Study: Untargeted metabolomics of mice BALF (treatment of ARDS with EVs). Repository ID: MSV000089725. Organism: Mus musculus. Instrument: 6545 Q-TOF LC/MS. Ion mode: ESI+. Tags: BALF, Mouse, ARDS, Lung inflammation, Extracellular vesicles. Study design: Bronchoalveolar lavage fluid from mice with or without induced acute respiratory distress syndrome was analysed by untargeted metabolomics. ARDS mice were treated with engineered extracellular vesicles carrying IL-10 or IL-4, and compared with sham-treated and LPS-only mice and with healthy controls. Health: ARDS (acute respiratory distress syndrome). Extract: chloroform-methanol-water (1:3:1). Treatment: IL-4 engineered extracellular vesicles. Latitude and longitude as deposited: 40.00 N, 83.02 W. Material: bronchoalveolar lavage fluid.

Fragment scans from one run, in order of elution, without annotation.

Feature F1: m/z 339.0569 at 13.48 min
* 69.068 [16]
* 80.946 [11]
* 95.048 [22]
* 97.067 [9]
* 97.103 [19]
* 100.111 [23]
* 112.993 [12]
* 119.086 [6]
* 121.063 [9]
* 137.093 [7]
* 151.096 [14]
* 155.059 [34]
* 159.080 [5]
* 165.091 [34]
* 169.083 [19]
* 175.116 [9]
* 189.002 [16]
* 209.080 [6]
* 219.029 [18]
* 235.184 [38]
* 237.151 [15]
* 253.158 [15]
* 265.080 [16]
* 274.890 [14]
* 275.075 [21]
* 276.891 [9]
* 281.176 [10]
* 293.038 [20]
* 293.109 [15]
* 293.160 [25]
* 306.993 [24]
* 307.088 [5]
* 307.122 [5]
* 307.188 [24]
* 321.202 [13]
* 339.053 [100]

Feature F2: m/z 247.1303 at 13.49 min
* 57.071 [8]
* 70.062 [2]
* 84.961 [60]
* 86.957 [6]
* 86.992 [12]
* 133.046 [15]
* 138.005 [22]
* 140.913 [27]
* 155.036 [9]
* 157.051 [16]
* 157.075 [2]
* 170.926 [11]
* 183.070 [100]
* 183.112 [1]
* 183.131 [1]
* 196.949 [5]
* 201.077 [10]
* 203.094 [15]
* 214.922 [41]
* 247.130 [22]

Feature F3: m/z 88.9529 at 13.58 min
* 60.987 [12]
* 65.979 [15]
* 65.994 [2]
* 71.048 [4]
* 86.951 [22]
* 86.983 [1]
* 88.952 [100]

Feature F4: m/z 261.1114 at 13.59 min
* 100.991 [2]
* 130.065 [2]
* 160.878 [1]
* 196.854 [1]
* 206.125 [4]
* 210.919 [5]
* 224.990 [4]
* 225.186 [2]
* 228.939 [3]
* 229.037 [8]
* 232.937 [1]
* 261.111 [100]

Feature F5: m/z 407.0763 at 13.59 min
* 57.070 [35]
* 58.041 [30]
* 69.032 [78]
* 80.948 [35]
* 83.082 [23]
* 89.057 [25]
* 97.063 [21]
* 105.069 [23]
* 111.006 [39]
* 137.057 [100]
* 137.121 [8]
* 167.027 [15]
* 196.083 [47]
* 212.971 [46]
* 230.973 [48]
* 245.150 [57]
* 274.889 [76]
* 274.929 [6]
* 277.183 [17]
* 292.124 [15]
* 311.121 [59]
* 335.075 [44]
* 340.324 [44]
* 347.183 [40]
* 347.218 [26]
* 347.663 [10]
* 349.167 [13]
* 349.213 [11]
* 353.126 [26]
* 357.187 [20]
* 361.225 [16]
* 375.160 [7]
* 375.217 [90]
* 389.225 [49]
* 389.306 [18]
* 407.077 [19]

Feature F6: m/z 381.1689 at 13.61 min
* 317.083 [1]
* 321.167 [2]
* 330.982 [1]
* 333.048 [4]
* 335.906 [1]
* 348.887 [2]
* 348.938 [1]
* 348.992 [1]
* 349.089 [1]
* 349.135 [4]
* 349.191 [2]
* 356.952 [1]
* 364.762 [3]
* 365.750 [2]
* 381.169 [100]

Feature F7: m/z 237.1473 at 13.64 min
* 73.046 [31]
* 84.961 [26]
* 98.973 [32]
* 110.107 [15]
* 143.884 [7]
* 148.962 [12]
* 149.021 [40]
* 149.048 [4]
* 160.896 [12]
* 160.976 [32]
* 163.040 [100]
* 163.107 [2]
* 169.931 [24]
* 172.936 [16]
* 175.055 [21]
* 175.978 [13]
* 179.895 [8]
* 186.974 [33]
* 187.061 [3]
* 190.941 [23]
* 199.067 [41]
* 204.890 [11]
* 204.986 [13]
* 207.067 [22]
* 225.092 [7]
* 237.147 [11]

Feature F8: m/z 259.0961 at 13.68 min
* 74.109 [2]
* 88.979 [2]
* 153.090 [14]
* 182.904 [2]
* 194.903 [4]
* 197.032 [3]
* 208.953 [3]
* 226.809 [3]
* 226.926 [8]
* 226.965 [3]
* 227.037 [6]
* 227.094 [6]
* 227.128 [2]
* 227.156 [1]
* 240.885 [10]
* 240.919 [2]
* 240.995 [6]
* 259.094 [100]

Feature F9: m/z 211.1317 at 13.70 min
* 68.981 [64]
* 69.001 [7]
* 69.031 [100]
* 81.066 [39]
* 84.959 [58]
* 107.088 [56]
* 109.100 [24]
* 121.021 [20]
* 134.977 [10]
* 141.051 [12]
* 146.934 [59]
* 149.012 [55]
* 160.974 [70]
* 166.940 [86]
* 175.146 [48]
* 178.961 [89]
* 183.112 [39]
* 192.940 [26]

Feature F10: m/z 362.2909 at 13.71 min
* 57.071 [4]
* 88.078 [5]
* 103.094 [6]
* 114.070 [1]
* 132.083 [3]
* 148.003 [2]
* 161.098 [1]
* 184.129 [2]
* 237.115 [1]
* 255.825 [1]
* 256.263 [13]
* 257.006 [1]
* 257.266 [4]
* 257.298 [1]
* 274.276 [7]
* 282.260 [46]
* 283.260 [2]
* 292.857 [4]
* 295.083 [2]
* 300.270 [8]
* 301.137 [2]
* 301.272 [1]
* 314.960 [3]
* 318.277 [3]
* 326.266 [7]
* 344.276 [6]
* 344.902 [1]
* 345.276 [2]
* 348.771 [1]
* 362.289 [100]

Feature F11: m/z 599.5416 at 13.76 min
* 57.072 [4]
* 67.016 [1]
* 73.028 [3]
* 79.054 [4]
* 87.044 [3]
* 89.058 [2]
* 91.052 [2]
* 117.070 [1]
* 131.085 [1]
* 141.091 [2]
* 151.075 [3]
* 164.117 [2]
* 177.115 [2]
* 189.163 [1]
* 229.157 [2]
* 256.264 [1]
* 264.201 [2]
* 281.263 [4]
* 282.262 [100]
* 283.270 [1]
* 295.089 [1]
* 299.273 [2]
* 300.277 [6]
* 325.293 [3]
* 326.287 [20]
* 393.177 [3]
* 402.240 [5]
* 443.927 [2]
* 487.007 [1]
* 535.991 [3]
* 553.361 [3]
* 581.527 [3]

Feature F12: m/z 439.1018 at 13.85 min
* 80.052 [14]
* 95.956 [3]
* 123.039 [7]
* 153.974 [18]
* 181.121 [16]
* 193.101 [6]
* 207.065 [13]
* 214.258 [16]
* 237.078 [22]
* 240.144 [12]
* 253.147 [9]
* 277.095 [12]
* 284.998 [3]
* 291.197 [6]
* 299.107 [11]
* 305.157 [11]
* 313.153 [13]
* 321.205 [6]
* 325.159 [11]
* 328.066 [11]
* 339.132 [17]
* 346.818 [14]
* 346.866 [1]
* 353.093 [2]
* 366.355 [1]
* 367.068 [2]
* 374.933 [14]
* 380.208 [30]
* 393.155 [19]
* 393.237 [1]
* 394.003 [16]
* 417.710 [10]
* 422.101 [5]
* 435.417 [2]
* 439.105 [100]

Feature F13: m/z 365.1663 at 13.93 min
* 80.949 [8]
* 122.102 [3]
* 137.099 [8]
* 175.147 [7]
* 197.144 [6]
* 203.002 [11]
* 206.959 [6]
* 215.259 [4]
* 221.014 [32]
* 224.895 [6]
* 231.009 [6]
* 239.265 [4]
* 254.869 [5]
* 255.107 [5]
* 256.314 [5]
* 259.061 [13]
* 271.138 [100]
* 272.146 [6]
* 277.076 [58]
* 277.116 [4]
* 277.180 [9]
* 278.153 [5]
* 289.145 [9]
* 293.057 [5]
* 302.302 [10]
* 305.120 [13]
* 307.052 [5]
* 315.125 [16]
* 322.246 [4]
* 323.024 [5]
* 332.365 [4]
* 332.962 [13]
* 333.139 [65]
* 333.200 [7]
* 334.140 [9]
* 347.096 [8]

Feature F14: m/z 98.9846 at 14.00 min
* 57.032 [7]
* 70.940 [7]
* 70.980 [42]
* 71.011 [1]
* 81.071 [2]
* 98.985 [100]

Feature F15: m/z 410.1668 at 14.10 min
* 123.083 [3]
* 243.150 [4]
* 253.155 [3]
* 341.932 [1]
* 374.873 [3]
* 378.978 [2]
* 378.999 [3]
* 387.264 [2]
* 387.757 [1]
* 391.936 [3]
* 392.279 [1]
* 393.017 [2]
* 403.986 [7]
* 404.061 [1]
* 404.800 [1]
* 406.218 [4]
* 407.056 [3]
* 407.482 [1]
* 410.167 [100]

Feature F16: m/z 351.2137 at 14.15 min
* 103.041 [1]
* 272.969 [3]
* 274.017 [5]
* 286.846 [2]
* 291.161 [1]
* 305.124 [1]
* 318.861 [1]
* 318.887 [4]
* 319.034 [2]
* 319.087 [2]
* 319.126 [2]
* 319.141 [4]
* 319.900 [2]
* 322.201 [1]
* 332.875 [2]
* 333.011 [3]
* 333.202 [4]
* 333.313 [1]
* 334.006 [2]
* 335.015 [3]
* 335.685 [2]
* 351.215 [100]

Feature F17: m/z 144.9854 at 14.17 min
* 67.015 [2]
* 84.960 [100]
* 88.952 [9]
* 98.987 [9]
* 101.008 [8]
* 112.989 [7]
* 113.027 [4]
* 115.041 [7]
* 116.942 [7]
* 127.007 [4]
* 130.971 [12]
* 135.975 [9]
* 144.985 [77]

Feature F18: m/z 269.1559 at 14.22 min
* 56.963 [27]
* 71.048 [42]
* 84.966 [10]
* 109.103 [45]
* 123.006 [91]
* 123.033 [6]
* 130.886 [21]
* 132.907 [53]
* 132.937 [5]
* 162.947 [45]
* 163.148 [43]
* 165.112 [36]
* 170.935 [24]
* 179.141 [37]
* 187.145 [28]
* 190.940 [18]
* 192.941 [66]
* 198.948 [89]
* 198.980 [31]
* 199.022 [3]
* 199.070 [73]
* 199.118 [3]
* 201.126 [41]
* 204.885 [23]
* 204.980 [100]
* 205.048 [3]
* 218.937 [48]
* 219.048 [17]
* 223.106 [31]
* 233.194 [41]
* 237.134 [45]
* 243.032 [13]
* 248.963 [10]
* 250.916 [50]
* 251.146 [38]

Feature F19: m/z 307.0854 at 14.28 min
* 99.040 [2]
* 135.114 [2]
* 139.107 [3]
* 160.991 [100]
* 161.037 [2]
* 161.059 [1]
* 193.108 [2]
* 198.890 [1]
* 198.999 [2]
* 202.914 [1]
* 203.961 [3]
* 205.015 [20]
* 211.102 [2]
* 219.136 [1]
* 229.156 [2]
* 242.984 [1]
* 249.178 [6]
* 251.021 [26]
* 256.932 [3]
* 257.134 [4]
* 257.852 [2]
* 258.996 [3]
* 274.926 [5]
* 275.165 [2]
* 288.895 [3]
* 305.073 [3]

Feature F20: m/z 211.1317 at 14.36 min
* 56.966 [91]
* 57.072 [90]
* 59.047 [62]
* 80.948 [41]
* 80.971 [4]
* 84.959 [44]
* 105.030 [100]
* 105.054 [14]
* 106.000 [4]
* 109.099 [57]
* 129.086 [38]
* 135.115 [39]
* 146.935 [61]
* 147.123 [24]
* 151.148 [20]
* 160.939 [72]
* 164.941 [36]
* 164.969 [90]
* 166.939 [47]
* 167.819 [10]
* 181.156 [39]
* 181.194 [4]
* 192.931 [46]

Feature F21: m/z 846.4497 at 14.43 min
* 73.064 [3]
* 74.068 [5]
* 87.044 [4]
* 89.062 [9]
* 119.086 [100]
* 133.087 [5]
* 135.081 [16]
* 146.090 [5]
* 151.076 [5]
* 166.091 [9]
* 177.111 [5]
* 185.160 [4]
* 216.869 [6]
* 246.912 [4]
* 254.138 [5]
* 265.140 [2]
* 281.140 [16]
* 303.142 [3]
* 415.213 [44]
* 416.215 [3]
* 508.771 [3]
* 551.678 [5]
* 725.750 [3]
* 728.398 [4]
* 730.197 [3]
* 794.879 [3]
* 815.434 [2]
* 824.937 [4]
* 826.144 [5]
* 827.232 [3]
* 828.096 [4]
* 828.957 [5]
* 831.308 [3]
* 831.806 [3]
* 838.604 [6]
* 838.944 [6]

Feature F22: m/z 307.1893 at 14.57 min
* 105.071 [2]
* 113.059 [14]
* 115.112 [14]
* 116.999 [4]
* 133.098 [5]
* 139.038 [26]
* 147.081 [10]
* 160.991 [43]
* 161.138 [6]
* 172.935 [8]
* 189.022 [4]
* 191.070 [23]
* 197.087 [7]
* 197.896 [17]
* 203.054 [7]
* 207.068 [10]
* 210.917 [8]
* 214.918 [12]
* 224.948 [8]
* 239.103 [7]
* 242.934 [11]
* 243.092 [7]
* 244.978 [28]
* 246.908 [8]
* 251.023 [14]
* 251.839 [3]
* 256.933 [6]
* 257.128 [8]
* 261.098 [5]
* 264.066 [4]
* 269.953 [8]
* 289.163 [11]
* 289.213 [9]
* 297.056 [3]
* 300.257 [2]
* 307.191 [100]

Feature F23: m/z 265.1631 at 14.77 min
* 89.061 [11]
* 133.082 [18]
* 133.134 [1]
* 177.114 [31]
* 199.130 [18]
* 201.005 [2]
* 219.015 [5]
* 221.140 [42]
* 232.997 [4]
* 233.030 [21]
* 233.066 [5]
* 246.966 [5]
* 265.164 [100]

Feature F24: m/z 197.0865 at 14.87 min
* 85.104 [6]
* 164.984 [6]
* 165.005 [13]
* 165.080 [1]
* 187.965 [16]
* 197.085 [100]

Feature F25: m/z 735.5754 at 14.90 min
* 86.097 [2]
* 133.083 [3]
* 184.074 [4]
* 199.125 [2]
* 412.491 [2]
* 625.385 [3]
* 642.732 [1]
* 644.176 [4]
* 645.392 [3]
* 668.378 [3]
* 669.535 [2]
* 670.311 [1]
* 681.994 [2]
* 682.896 [4]
* 704.534 [4]
* 706.185 [4]
* 719.425 [2]
* 727.444 [2]
* 727.522 [2]
* 730.309 [4]
* 730.642 [4]
* 735.575 [100]

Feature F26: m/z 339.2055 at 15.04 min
* 69.070 [3]
* 73.029 [10]
* 79.058 [5]
* 83.087 [10]
* 88.979 [5]
* 93.069 [6]
* 112.115 [2]
* 113.008 [13]
* 121.105 [8]
* 126.967 [5]
* 129.003 [5]
* 131.019 [100]
* 132.018 [4]
* 135.119 [5]
* 135.818 [3]
* 149.034 [2]
* 160.988 [2]
* 192.010 [2]
* 203.068 [5]
* 212.972 [4]
* 217.903 [2]
* 242.866 [8]
* 251.167 [2]
* 257.194 [3]
* 272.987 [3]
* 273.139 [2]
* 277.167 [4]
* 283.185 [2]
* 286.321 [3]
* 293.183 [9]
* 304.193 [5]
* 305.253 [5]
* 307.169 [6]
* 307.192 [3]
* 307.230 [3]
* 321.236 [4]

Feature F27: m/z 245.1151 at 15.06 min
* 64.977 [14]
* 81.071 [30]
* 84.960 [100]
* 85.062 [22]
* 88.978 [19]
* 110.105 [41]
* 114.970 [19]
* 141.024 [19]
* 143.035 [22]
* 153.021 [23]
* 183.010 [4]
* 189.048 [36]
* 197.029 [49]
* 200.167 [32]
* 213.017 [12]
* 227.038 [41]
* 227.067 [5]
* 228.237 [8]

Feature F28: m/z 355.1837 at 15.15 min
* 57.071 [16]
* 73.045 [7]
* 84.960 [63]
* 100.991 [39]
* 119.085 [6]
* 121.098 [4]
* 128.987 [5]
* 135.116 [25]
* 139.045 [4]
* 146.996 [53]
* 147.029 [2]
* 150.947 [8]
* 156.992 [3]
* 157.054 [15]
* 197.154 [12]
* 201.082 [100]
* 202.083 [2]
* 208.145 [3]
* 209.085 [23]
* 213.112 [9]
* 221.153 [11]
* 223.100 [6]
* 247.133 [11]
* 255.091 [24]
* 256.994 [4]
* 267.007 [4]
* 275.131 [17]
* 281.047 [4]
* 289.971 [4]
* 293.142 [10]
* 295.163 [10]
* 301.218 [8]
* 305.167 [4]
* 309.088 [7]
* 321.246 [2]
* 355.188 [43]

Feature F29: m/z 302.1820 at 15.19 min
* 84.049 [14]
* 84.960 [7]
* 88.074 [4]
* 102.089 [28]
* 128.008 [9]
* 134.079 [10]
* 230.927 [2]
* 240.091 [14]
* 256.265 [28]
* 300.095 [2]
* 302.185 [100]

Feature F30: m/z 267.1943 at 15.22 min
* 149.096 [5]
* 155.043 [2]
* 197.152 [2]
* 220.957 [3]
* 234.904 [3]
* 235.000 [2]
* 235.126 [4]
* 249.150 [8]
* 254.171 [1]
* 267.195 [100]

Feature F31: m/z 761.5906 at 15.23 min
* 146.094 [2]
* 435.164 [1]
* 458.522 [5]
* 529.313 [1]
* 531.323 [2]
* 588.462 [1]
* 680.694 [1]
* 709.350 [1]
* 724.726 [1]
* 729.370 [1]
* 732.086 [1]
* 738.279 [1]
* 749.639 [6]
* 749.709 [1]
* 752.480 [3]
* 754.578 [1]
* 757.801 [3]
* 759.487 [1]
* 760.057 [5]
* 761.589 [100]

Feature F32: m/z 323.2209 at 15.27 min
* 207.170 [1]
* 225.186 [2]
* 235.167 [1]
* 255.126 [2]
* 288.206 [1]
* 290.932 [3]
* 291.195 [10]
* 291.843 [3]
* 305.150 [1]
* 305.171 [2]
* 307.105 [4]
* 323.222 [100]

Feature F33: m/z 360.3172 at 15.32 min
* 57.068 [56]
* 60.083 [12]
* 61.068 [17]
* 64.092 [13]
* 96.993 [44]
* 105.031 [100]
* 105.049 [15]
* 115.075 [60]
* 122.056 [93]
* 131.086 [38]
* 134.102 [27]
* 151.159 [7]
* 154.072 [31]
* 155.070 [59]
* 169.124 [43]
* 190.996 [29]
* 203.105 [13]
* 205.826 [12]
* 211.139 [17]
* 248.161 [34]
* 271.245 [18]
* 272.160 [21]
* 279.116 [16]
* 279.233 [40]
* 283.873 [6]
* 291.923 [31]
* 292.944 [39]
* 297.140 [70]
* 300.219 [35]
* 301.886 [37]
* 302.185 [36]
* 329.201 [8]
* 342.170 [55]
* 343.161 [82]
* 343.210 [8]
* 360.320 [25]

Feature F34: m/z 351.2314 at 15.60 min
* 100.112 [63]
* 112.985 [15]
* 117.072 [65]
* 141.051 [77]
* 157.098 [44]
* 166.961 [91]
* 181.161 [29]
* 184.091 [13]
* 186.788 [7]
* 193.069 [20]
* 225.181 [40]
* 236.944 [8]
* 249.187 [39]
* 256.995 [15]
* 263.058 [100]
* 286.965 [74]
* 287.126 [12]
* 288.872 [23]
* 292.874 [47]
* 293.962 [63]
* 309.260 [3]
* 319.109 [19]
* 319.224 [61]
* 332.951 [62]
* 333.142 [63]
* 334.202 [30]
* 334.277 [16]

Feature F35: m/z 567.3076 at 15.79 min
* 87.039 [4]
* 133.084 [3]
* 178.112 [2]
* 209.111 [3]
* 210.948 [2]
* 233.087 [5]
* 249.780 [1]
* 255.186 [1]
* 259.163 [3]
* 265.271 [2]
* 267.162 [2]
* 289.154 [51]
* 289.221 [2]
* 291.192 [2]
* 293.223 [2]
* 301.140 [100]
* 301.209 [1]
* 302.145 [12]
* 302.974 [2]
* 303.162 [2]
* 306.224 [1]
* 354.093 [3]
* 461.328 [2]
* 467.123 [4]
* 470.558 [2]
* 499.942 [1]
* 505.311 [4]
* 531.331 [1]

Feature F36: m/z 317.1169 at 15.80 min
* 60.079 [67]
* 85.105 [11]
* 92.056 [100]
* 97.966 [44]
* 111.121 [63]
* 168.118 [87]
* 172.885 [26]
* 227.135 [28]
* 259.203 [28]
* 271.159 [52]
* 281.258 [70]
* 308.233 [20]

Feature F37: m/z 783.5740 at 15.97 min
* 58.065 [3]
* 86.097 [3]
* 95.081 [2]
* 146.983 [23]
* 147.083 [3]
* 184.075 [100]
* 184.125 [1]
* 185.076 [20]
* 186.075 [1]
* 310.191 [3]
* 362.040 [2]
* 473.313 [1]
* 475.450 [2]
* 478.330 [1]
* 481.516 [1]
* 525.315 [1]
* 527.340 [2]
* 578.522 [2]
* 600.503 [14]
* 601.508 [3]
* 706.590 [4]
* 724.498 [15]
* 725.513 [1]
* 726.505 [1]
* 737.282 [1]
* 783.572 [23]

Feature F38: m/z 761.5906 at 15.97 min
* 97.102 [1]
* 152.148 [1]
* 184.074 [100]
* 184.125 [1]
* 185.077 [11]
* 478.329 [1]
* 621.483 [1]
* 632.947 [1]
* 690.293 [1]
* 761.585 [10]

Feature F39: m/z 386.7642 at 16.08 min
* 57.057 [6]
* 57.070 [5]
* 74.098 [4]
* 86.096 [20]
* 87.099 [4]
* 97.063 [1]
* 97.102 [1]
* 111.048 [4]
* 124.999 [11]
* 137.095 [3]
* 163.060 [4]
* 166.064 [4]
* 171.030 [2]
* 253.215 [1]
* 267.261 [4]
* 273.104 [1]
* 279.220 [2]
* 281.277 [2]
* 290.890 [1]
* 293.182 [15]
* 294.185 [6]
* 295.196 [100]
* 296.198 [22]
* 302.140 [5]
* 313.289 [4]
* 340.242 [2]
* 354.195 [2]
* 354.257 [2]

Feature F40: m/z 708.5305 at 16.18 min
* 74.095 [3]
* 86.096 [2]
* 89.060 [5]
* 99.045 [2]
* 109.064 [2]
* 125.002 [3]
* 133.087 [2]
* 184.074 [100]
* 185.077 [22]
* 186.073 [2]
* 213.002 [1]
* 235.023 [6]
* 393.242 [4]
* 396.263 [1]
* 439.200 [3]
* 478.319 [2]
* 495.273 [4]
* 503.188 [1]
* 509.946 [2]
* 551.330 [8]
* 551.385 [2]
* 551.501 [2]
* 566.745 [1]
* 599.117 [6]
* 600.116 [1]
* 606.296 [1]
* 607.395 [25]
* 633.501 [2]
* 634.154 [1]
* 651.408 [1]
* 663.456 [19]
* 663.729 [2]
* 664.463 [1]
* 691.473 [2]
* 708.540 [10]
